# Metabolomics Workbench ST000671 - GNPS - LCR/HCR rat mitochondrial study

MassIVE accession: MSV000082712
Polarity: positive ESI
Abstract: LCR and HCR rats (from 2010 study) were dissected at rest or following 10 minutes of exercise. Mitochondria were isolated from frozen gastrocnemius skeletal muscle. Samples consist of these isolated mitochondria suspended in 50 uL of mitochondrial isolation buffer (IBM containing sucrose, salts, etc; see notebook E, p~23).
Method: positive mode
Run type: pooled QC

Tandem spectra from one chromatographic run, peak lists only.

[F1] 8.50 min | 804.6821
{"productMz": [804.6885, 414.2652, 413.2664, 719.5682, 369.3509, 184.0754, 100.1130, 745.4842, 787.6035, 703.5673, 621.4809, 786.5641, 745.4664, 185.0744, 621.5134, 412.9572], "i": [100, 50, 48, 8, 6, 5, 5, 4, 3, 3, 3, 2, 2, 2, 2, 2]}

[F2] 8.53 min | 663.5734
{"productMz": [663.5648, 495.2698, 551.3267, 369.3516, 607.3851, 645.6442, 439.2029, 147.1106, 229.1895], "i": [100, 77, 61, 49, 43, 36, 30, 3, 2]}

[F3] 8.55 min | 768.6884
{"productMz": [768.6796, 184.0711, 361.2738, 369.3516, 88.1118, 627.5335, 310.3032, 495.4066, 308.3006, 627.5443, 310.3180, 88.1179, 750.5424], "i": [100, 23, 18, 13, 12, 11, 9, 9, 7, 5, 3, 3, 3]}

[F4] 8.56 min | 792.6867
{"productMz": [792.6860, 184.0728, 607.5639, 88.1135, 651.5518, 734.5698, 670.5978], "i": [100, 52, 34, 20, 14, 7, 7]}

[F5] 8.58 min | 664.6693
{"productMz": [664.6761, 646.6437, 629.5450, 608.3927, 495.2728, 629.5221, 496.2616, 647.5694, 440.1988, 279.2881, 278.2790, 646.6186, 647.4393, 551.3082, 552.3273, 59.0626, 645.6571, 370.3524, 280.2846, 563.4013, 88.1177, 552.3484], "i": [100, 67, 53, 42, 32, 29, 26, 26, 25, 22, 20, 17, 13, 12, 11, 8, 8, 8, 7, 7, 7, 6]}

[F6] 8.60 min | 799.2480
{"productMz": [799.2443, 391.2848, 59.0605, 392.2959, 184.0734, 782.5748, 149.0210], "i": [100, 27, 8, 7, 6, 5, 3]}

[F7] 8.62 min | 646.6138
{"productMz": [646.6068, 264.2736], "i": [100, 1]}

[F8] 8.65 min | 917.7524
{"productMz": [822.4755, 858.5908, 835.6385, 852.5266, 835.6691, 882.5885, 822.5159, 786.5874, 750.4478, 184.0866, 637.4880], "i": [100, 77, 63, 38, 38, 26, 25, 24, 24, 24, 22]}

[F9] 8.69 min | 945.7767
{"productMz": [945.7770, 885.6041, 59.0644, 910.6907, 910.7715, 865.5573, 928.7623, 927.6916, 876.6923, 860.6312, 844.6611, 576.5088], "i": [100, 2, 2, 1, 1, 1, 1, 1, 1, 1, 1, 1]}

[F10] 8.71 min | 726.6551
{"productMz": [726.6456, 357.2017, 358.2036, 357.1910, 88.1143, 371.3517], "i": [100, 19, 18, 16, 11, 8]}

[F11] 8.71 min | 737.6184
{"productMz": [737.6172, 59.0649, 638.6550, 102.1315], "i": [100, 5, 2, 2]}

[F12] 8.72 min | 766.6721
{"productMz": [766.6655, 88.1135, 184.0726, 581.5499, 733.5903, 581.5283, 733.6439, 88.0784], "i": [100, 14, 5, 5, 3, 2, 1, 1]}

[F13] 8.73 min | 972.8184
{"productMz": [972.8067, 907.6684, 88.1130], "i": [100, 7, 3]}

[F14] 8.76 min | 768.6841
{"productMz": [768.6801, 88.1131, 495.3997, 184.0750, 282.2867, 467.3682, 369.3553, 89.1157, 751.5414, 686.5887, 155.1087], "i": [100, 12, 4, 3, 3, 2, 1, 1, 1, 1, 1]}

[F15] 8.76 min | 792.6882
{"productMz": [88.1127, 310.3105, 369.3468, 385.2815, 184.0737, 762.5003, 369.3620, 385.2689, 364.1434, 774.5535, 88.0801, 733.5193, 89.1091], "i": [100, 97, 33, 30, 30, 21, 20, 15, 15, 14, 7, 7, 5]}

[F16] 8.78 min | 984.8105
{"productMz": [984.8123, 949.7390, 966.7006, 949.7118, 281.1532, 623.4833], "i": [100, 8, 7, 4, 4, 3]}

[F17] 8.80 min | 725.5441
{"productMz": [725.5440, 335.1270, 357.2078, 666.4715, 357.1894, 369.3430], "i": [100, 18, 17, 5, 2, 1]}

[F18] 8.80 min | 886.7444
{"productMz": [886.7418, 851.7187, 571.4673, 595.4808, 851.6775, 575.5057, 573.4810, 597.4825, 869.7180, 851.7758], "i": [100, 84, 25, 18, 17, 11, 7, 4, 4, 4]}

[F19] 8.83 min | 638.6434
{"productMz": [638.6382, 620.6366, 602.6342, 266.2886, 354.3690, 302.3043, 284.2942], "i": [100, 59, 11, 4, 4, 3, 3]}

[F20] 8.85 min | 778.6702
{"productMz": [778.6621, 743.6200, 473.3349, 221.0484, 575.5062, 761.6333, 551.4997, 432.3532, 521.4470, 88.1134, 637.5453, 425.3131, 425.3326, 100.1133, 102.1287, 579.5366, 193.0157, 743.5883, 725.6154, 209.0112, 431.2827, 393.2999], "i": [100, 26, 9, 7, 6, 6, 6, 4, 3, 3, 3, 3, 3, 3, 2, 2, 2, 2, 2, 1, 1, 1]}

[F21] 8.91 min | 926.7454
{"productMz": [926.7583, 867.6280, 909.7287, 891.6942, 629.4907, 601.5216, 629.4606, 627.4667, 653.4854, 599.5067, 891.7384, 866.5887, 743.6150, 575.4871, 59.0647, 866.5616, 672.6309, 577.5085, 575.5125], "i": [100, 23, 9, 6, 5, 4, 4, 4, 3, 3, 3, 3, 2, 2, 2, 2, 1, 1, 1]}

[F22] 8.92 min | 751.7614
{"productMz": [751.7617, 634.6457, 633.6207, 88.1141, 652.6698, 102.1289, 89.1137, 432.3586, 383.2168, 634.6282, 632.6422, 59.0638, 568.5034, 284.2871], "i": [100, 81, 45, 34, 29, 25, 21, 20, 13, 12, 12, 5, 4, 3]}

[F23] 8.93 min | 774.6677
{"productMz": [774.6620, 88.1140, 184.0764, 369.3392, 756.5183], "i": [100, 12, 7, 5, 4]}

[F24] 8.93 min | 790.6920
{"productMz": [790.6907, 184.0762, 605.5544, 100.1134, 184.0661], "i": [100, 11, 11, 3, 2]}

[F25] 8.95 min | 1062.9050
{"productMz": [672.6234, 102.1294, 308.2989], "i": [100, 17, 9]}

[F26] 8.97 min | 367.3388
{"productMz": [367.3383, 280.0966, 88.1136, 279.0943, 201.0480, 280.2086, 263.0266, 247.0069, 280.1636, 307.1617, 306.9935, 89.1188, 306.9304, 266.1538, 263.0109], "i": [100, 55, 25, 15, 11, 11, 8, 8, 6, 4, 4, 4, 2, 2, 2]}

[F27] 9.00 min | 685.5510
{"productMz": [685.5521, 440.3858, 467.3932, 317.2088, 439.3884, 468.4159, 411.3393], "i": [100, 14, 7, 5, 4, 3, 1]}

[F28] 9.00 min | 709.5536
{"productMz": [709.5594, 341.2131], "i": [100, 13]}

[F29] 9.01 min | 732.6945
{"productMz": [184.0723, 547.3516, 120.9944, 674.6226, 715.6261, 547.3332, 88.1173, 463.3239, 177.1093, 373.2737, 715.5600, 715.6035, 441.2690, 88.1107, 197.2288], "i": [100, 82, 64, 57, 47, 41, 29, 28, 23, 17, 12, 12, 9, 6, 6]}

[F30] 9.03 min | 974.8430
{"productMz": [974.8290, 88.1110, 887.5474, 657.5135, 655.4992, 849.5566, 88.1241], "i": [100, 4, 2, 2, 2, 2, 1]}
